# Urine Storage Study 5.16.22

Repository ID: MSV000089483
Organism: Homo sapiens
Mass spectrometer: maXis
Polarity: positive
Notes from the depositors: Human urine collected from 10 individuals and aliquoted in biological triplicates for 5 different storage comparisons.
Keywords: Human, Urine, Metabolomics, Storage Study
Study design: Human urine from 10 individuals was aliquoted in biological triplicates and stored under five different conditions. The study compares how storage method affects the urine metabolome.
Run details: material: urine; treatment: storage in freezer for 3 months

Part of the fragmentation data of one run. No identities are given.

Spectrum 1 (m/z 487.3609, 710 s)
124.050 5
137.057 5
181.084 4
209.078 6
485.354 4
487.361 100

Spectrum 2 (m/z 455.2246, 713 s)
123.040 100
165.051 35
181.081 58
193.078 40
195.096 48
209.076 86
235.121 33
255.123 39
267.117 57
323.145 35

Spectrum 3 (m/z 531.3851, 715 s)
123.039 10
137.057 5
193.082 6
197.078 5
209.079 8
237.108 5
529.269 6
529.421 6
529.455 7
531.388 100

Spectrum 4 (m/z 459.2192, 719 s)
123.040 22
181.081 7
197.075 14
235.134 5
255.117 6
329.160 6
457.203 6
457.245 6
457.351 100

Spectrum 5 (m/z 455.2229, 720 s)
90.975 49
121.061 49
123.041 74
137.055 33
181.084 49
195.099 34
197.079 42
209.075 100
223.098 35
453.207 52

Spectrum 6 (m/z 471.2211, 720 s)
123.039 100
181.078 43
195.095 46
197.079 39
209.076 75
235.094 46
267.117 42
281.172 43
469.241 48
469.280 42
